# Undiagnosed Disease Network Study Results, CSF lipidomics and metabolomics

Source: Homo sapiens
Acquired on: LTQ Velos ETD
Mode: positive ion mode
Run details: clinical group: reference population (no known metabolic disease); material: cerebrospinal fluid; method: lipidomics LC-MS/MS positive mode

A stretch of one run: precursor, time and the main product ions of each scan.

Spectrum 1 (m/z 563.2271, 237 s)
> 507.0993,3
> 495.1909,100
> 439.1283,81
> 383.0667,2
> 369.1823,18
> 313.1201,7
> 283.1086,3
> 245.0944,2
> 195.0417,43
> 165.0311,3

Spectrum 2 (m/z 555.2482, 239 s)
> 537.2603,6
> 519.0222,3
> 499.1134,3
> 498.3765,3
> 497.1659,78
> 496.1410,100
> 495.1195,33

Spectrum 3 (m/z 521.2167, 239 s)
> 504.3398,64
> 503.1823,100
> 502.3718,28
> 485.1742,29
> 477.0925,14
> 465.0781,16
> 463.0906,18
> 461.1111,30
> 237.1570,23
> 211.1873,21

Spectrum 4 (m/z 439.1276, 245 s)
> 383.0401,35
> 313.1233,100
> 283.0821,6
> 259.1341,2
> 195.0117,66
> 179.1563,2
> 165.0742,3

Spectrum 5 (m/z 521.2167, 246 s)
> 504.3657,87
> 503.2685,100
> 489.2278,24
> 485.2973,30
> 477.0815,27
> 463.0636,33
> 461.2229,48
> 421.2262,31
> 391.8013,52
> 135.0941,24

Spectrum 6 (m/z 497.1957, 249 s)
> 497.1965,82
> 441.1336,100
> 440.1317,95
> 371.1884,52
> 370.1859,65
> 314.1235,35
> 197.0461,26
> 196.0451,36
> 195.0417,75
> 181.0260,27

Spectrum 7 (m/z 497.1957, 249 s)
> 441.7591,2
> 441.0727,85
> 440.1902,100
> 439.2679,22
> 371.1906,6
> 370.2112,10
> 369.2045,3
> 195.0606,4

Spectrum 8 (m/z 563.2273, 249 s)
> 495.1909,100
> 439.1282,85
> 383.0654,2
> 369.1825,15
> 313.1201,5
> 245.0937,3
> 195.0417,50
> 181.0263,2
> 165.0311,3

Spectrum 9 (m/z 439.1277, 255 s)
> 383.1169,37
> 313.7317,2
> 313.1126,100
> 283.0543,6
> 209.1170,2
> 194.9807,84
> 179.0202,3
> 165.0077,4

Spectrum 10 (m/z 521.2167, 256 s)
> 504.3169,53
> 503.2809,100
> 485.1357,35
> 465.1805,53
> 463.2850,28
> 461.2090,98
> 447.4631,40
> 237.1665,83
> 135.1560,43
> 123.0544,44

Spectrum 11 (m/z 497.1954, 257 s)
> 497.1967,79
> 441.1336,100
> 440.1318,87
> 371.1884,49
> 370.1861,58
> 314.1235,33
> 197.0462,25
> 196.0452,39
> 195.0418,78
> 181.0261,25

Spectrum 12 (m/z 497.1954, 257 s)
> 441.0876,82
> 440.1855,100
> 439.3016,25
> 371.1715,6
> 370.2058,10
> 369.1969,3
> 195.0381,4

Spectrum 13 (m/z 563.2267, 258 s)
> 495.1906,100
> 439.1280,84
> 383.0637,3
> 369.1820,17
> 313.1190,6
> 283.1095,2
> 245.0932,3
> 195.0416,45
> 181.0257,2
> 165.0312,3

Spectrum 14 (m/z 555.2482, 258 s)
> 537.2128,2
> 497.1746,72
> 496.1520,100
> 495.1506,34
> 429.1905,7

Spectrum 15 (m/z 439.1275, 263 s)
> 382.9699,31
> 313.6807,3
> 313.0462,100
> 283.1447,8
> 209.0825,2
> 194.9903,60
> 179.0322,3
> 165.0304,3

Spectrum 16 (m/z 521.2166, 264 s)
> 504.4241,39
> 503.3900,100
> 502.4562,39
> 492.8879,45
> 463.1675,32
> 453.1258,43
> 450.9523,66
> 433.4490,30
> 285.2690,35
> 273.2039,40

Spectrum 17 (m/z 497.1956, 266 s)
> 497.1967,79
> 441.1336,100
> 440.1317,87
> 371.1883,50
> 370.1859,56
> 314.1234,31
> 197.0461,24
> 196.0451,35
> 195.0417,73
> 181.0260,24

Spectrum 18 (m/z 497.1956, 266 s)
> 441.7813,2
> 441.0789,78
> 440.1887,100
> 439.2226,21
> 371.2043,5
> 370.1948,10
> 369.1890,2
> 195.0521,4

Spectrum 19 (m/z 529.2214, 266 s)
> 403.2144,100
> 402.2119,25
> 401.2086,25
> 247.0988,16
> 246.0969,19
> 245.0936,22
> 229.0725,42
> 228.0712,46
> 227.0679,76
> 127.0153,53

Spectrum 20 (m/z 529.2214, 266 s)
> 473.1169,7
> 472.1140,5
> 403.1652,100
> 402.1989,69
> 401.2126,29
> 373.2119,3
> 229.0092,18
> 228.0168,26
> 227.0359,43
> 127.0286,6

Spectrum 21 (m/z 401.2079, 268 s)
> 345.0845,7
> 301.1317,6
> 245.0303,100
> 240.9952,7
> 189.0053,30

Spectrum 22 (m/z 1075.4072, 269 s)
> 1039.2745,5
> 1037.2787,4
> 1012.3610,20
> 999.2729,4
> 990.0864,6
> 949.2956,4
> 869.2895,3
> 613.2186,10
> 612.3068,9
> 549.2606,100

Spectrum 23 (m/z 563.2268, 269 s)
> 495.1908,86
> 439.1280,100
> 383.0656,4
> 369.1823,15
> 313.1201,8
> 245.0940,5
> 195.0417,76
> 181.0257,3
> 165.0309,5

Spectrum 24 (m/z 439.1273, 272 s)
> 382.9879,43
> 313.1154,87
> 283.0279,5
> 259.1505,3
> 194.9964,100
> 178.9824,2
> 165.0032,4

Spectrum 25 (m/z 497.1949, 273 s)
> 497.1967,80
> 441.1338,100
> 440.1318,81
> 371.1883,51
> 370.1860,54
> 314.1237,31
> 197.0463,25
> 196.0452,34
> 195.0418,70
> 181.0261,25

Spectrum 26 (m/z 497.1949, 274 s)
> 497.2010,2
> 441.1016,83
> 440.1662,100
> 439.1910,20
> 371.2031,6
> 370.2120,10
> 369.1848,3
> 195.0473,4

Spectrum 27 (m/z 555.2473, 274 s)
> 527.2326,3
> 497.1980,86
> 496.2049,100
> 495.1874,41
> 429.2021,8
> 255.1651,4

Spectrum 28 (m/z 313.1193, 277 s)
> 295.1647,22
> 283.2228,3
> 271.2658,8
> 257.0415,100
> 253.1880,3
> 239.1983,3
> 227.0562,9
> 181.0316,12
> 175.0942,22
> 83.0463,45

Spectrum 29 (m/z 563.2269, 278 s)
> 495.1906,100
> 439.1279,78
> 369.1821,34
> 313.1196,14
> 283.1081,5
> 245.0943,3
> 195.0415,29
> 181.0259,5
> 179.0463,2
> 165.0302,3

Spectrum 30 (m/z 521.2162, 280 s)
> 515.4484,37
> 504.2918,95
> 503.4500,100
> 502.5194,44
> 485.1251,77
> 463.2587,44
> 461.2952,45
> 453.1986,45
> 452.3116,45
> 303.3020,54

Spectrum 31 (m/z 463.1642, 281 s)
> 407.0802,100
> 406.1002,4
> 351.0340,28
> 313.2574,5
> 309.2231,4
> 274.9785,53
> 253.0985,12
> 245.0356,7
> 189.0564,6
> 147.1747,3

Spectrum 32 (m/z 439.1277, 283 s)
> 382.9877,28
> 313.1236,13
> 259.1084,2
> 195.0491,100
> 165.0341,4

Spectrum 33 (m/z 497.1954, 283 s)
> 497.1967,41
> 441.1338,71
> 440.1318,39
> 439.1292,7
> 371.1888,6
> 246.0967,6
> 197.0462,38
> 196.0452,49
> 195.0418,100
> 165.0311,12

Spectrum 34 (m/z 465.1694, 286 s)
> 465.1701,100
> 408.1058,14
> 352.0432,7
> 277.0126,8
> 276.0116,35
> 275.0081,74
> 246.0972,7
> 189.0312,5
> 148.1203,13
> 147.1170,13

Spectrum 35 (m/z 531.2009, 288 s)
> 522.5616,33
> 514.2739,28
> 513.1752,74
> 503.0641,55
> 499.4343,24
> 475.2119,25
> 472.2514,37
> 471.2341,100
> 463.1890,54
> 285.3188,21

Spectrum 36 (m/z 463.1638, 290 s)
> 463.1674,100
> 407.0992,48
> 351.0483,11
> 313.1422,1
> 275.0114,21
> 253.1091,3
> 245.0805,2
> 189.1245,3
> 179.1605,2
> 147.0875,1

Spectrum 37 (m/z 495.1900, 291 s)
> 495.1902,35
> 439.1281,73
> 369.1848,23
> 313.1198,12
> 245.0937,9
> 211.0728,8
> 195.0417,100
> 181.0259,8
> 165.0310,12
> 127.0154,7

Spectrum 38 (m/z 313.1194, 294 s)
> 295.2885,6
> 294.3323,2
> 283.1421,4
> 257.0518,100
> 253.2079,2
> 239.2166,3
> 231.0547,2
> 227.1286,7
> 175.0139,27
> 83.0816,60

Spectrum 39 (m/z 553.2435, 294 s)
> 497.1319,17
> 495.1868,24
> 439.1296,20
> 427.1879,100
> 371.1260,48
> 369.2181,12
> 253.0469,16
> 239.0314,50
> 211.0722,10
> 195.0419,7

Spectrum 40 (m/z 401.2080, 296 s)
> 345.1293,6
> 301.2230,5
> 245.0504,100
> 241.0581,5
> 189.0126,30

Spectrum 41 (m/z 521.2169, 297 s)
> 512.9548,11
> 504.2355,37
> 503.2726,32
> 502.4111,17
> 485.1437,12
> 465.1614,24
> 463.1280,100
> 461.3350,20
> 303.2434,12
> 237.1973,10

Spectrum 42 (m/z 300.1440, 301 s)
> 283.1337,46
> 282.1343,58
> 281.2956,11
> 272.1719,11
> 257.8785,16
> 244.1564,29
> 241.0984,12
> 240.1334,18
> 230.2605,8
> 90.0541,100

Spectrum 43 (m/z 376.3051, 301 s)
> 320.1129,56
> 319.1087,15
> 279.0543,38
> 264.0494,20
> 263.0463,16
> 261.0436,100
> 235.0654,27
> 217.0525,8
> 151.0968,8
> 135.1175,18

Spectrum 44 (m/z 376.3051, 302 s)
> 359.1714,8
> 358.1523,10
> 341.1996,61
> 321.1182,3
> 320.0860,13
> 319.0610,5
> 317.0990,4
> 191.1173,8
> 151.0664,100
> 133.0869,5

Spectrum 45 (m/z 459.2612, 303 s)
> 450.3326,31
> 442.2843,43
> 441.1604,100
> 423.1014,25
> 415.0747,44
> 403.2055,72
> 400.2097,20
> 398.9750,50
> 387.0910,20
> 301.1089,20

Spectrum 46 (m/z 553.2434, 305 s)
> 544.7101,3
> 535.1973,12
> 521.0170,5
> 517.4030,7
> 511.1430,4
> 497.1936,4
> 496.1244,4
> 495.1761,100
> 494.1402,6
> 493.2028,14

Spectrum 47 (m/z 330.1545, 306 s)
> 313.2506,15
> 312.2256,97
> 311.3211,35
> 298.1754,14
> 274.1754,13
> 270.2274,52
> 237.2324,34
> 186.0152,46
> 120.0300,100
> 102.0768,25

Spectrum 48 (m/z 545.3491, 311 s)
> 536.3781,42
> 528.2695,32
> 527.1801,72
> 509.0503,31
> 489.0999,27
> 487.0326,43
> 486.1614,27
> 485.0412,76
> 419.1882,100
> 245.0059,71

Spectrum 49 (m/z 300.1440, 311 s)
> 283.1398,67
> 282.2905,85
> 257.1911,19
> 256.2696,14
> 254.2863,13
> 244.1023,95
> 243.1230,15
> 242.0602,20
> 240.0264,18
> 90.0750,100

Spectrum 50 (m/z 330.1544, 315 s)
> 330.1552,100
> 258.0977,2
> 186.0580,19
> 145.1044,11

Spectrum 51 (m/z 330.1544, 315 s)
> 313.2045,38
> 312.2351,100
> 288.2037,47
> 274.1296,28
> 270.2448,58
> 268.2937,45
> 258.1411,47
> 237.1231,58
> 186.1140,65
> 145.1718,21

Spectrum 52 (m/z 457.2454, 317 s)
> 439.2445,31
> 426.4244,17
> 421.0846,12
> 413.3971,17
> 401.0281,30
> 399.1475,23
> 397.2150,35
> 213.0369,43
> 157.2057,20
> 156.1215,100

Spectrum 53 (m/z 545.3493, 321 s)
> 536.3878,16
> 509.2162,5
> 503.2156,7
> 489.1438,19
> 487.2130,9
> 485.0623,14
> 477.2079,6
> 419.1208,100
> 245.0419,62
> 127.0943,6

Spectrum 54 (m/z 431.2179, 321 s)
> 413.1726,3
> 375.1054,100
> 313.1058,14
> 301.1003,66
> 245.0600,95
> 188.9817,4

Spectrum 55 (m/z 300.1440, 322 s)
> 283.2231,34
> 282.2610,100
> 270.9754,8
> 258.1291,8
> 257.0312,12
> 253.2454,9
> 242.1200,12
> 241.0459,10
> 207.1730,7
> 90.0832,63

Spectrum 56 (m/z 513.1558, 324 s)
> 513.1568,10
> 457.0942,68
> 401.0316,13
> 245.0939,5
> 213.0079,100
> 189.0312,4
> 177.0312,4

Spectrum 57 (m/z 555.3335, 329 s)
> 474.0547,41
> 403.1164,44
> 375.1676,100
> 356.9410,36
> 293.7960,37
> 283.2598,46
> 259.1075,45
> 227.0684,65
> 182.1919,35
> 129.8836,36

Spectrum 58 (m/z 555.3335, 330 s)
> 538.3745,55
> 537.4811,100
> 519.4249,27
> 499.2247,37
> 497.2554,90
> 496.3101,28
> 495.1513,78
> 487.3050,59
> 479.3662,26
> 429.1165,50

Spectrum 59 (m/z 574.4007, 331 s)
> 516.2333,100
> 460.3257,29
> 426.3641,29
> 404.4611,24
> 334.2439,26
> 227.8771,20
> 205.8573,27

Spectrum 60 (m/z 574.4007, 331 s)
> 565.1144,12
> 557.2414,100
> 556.2900,26
> 537.8718,7
> 529.0992,8
> 517.3111,10
> 516.2402,29
> 514.2269,10
> 489.2487,7
> 488.3101,13
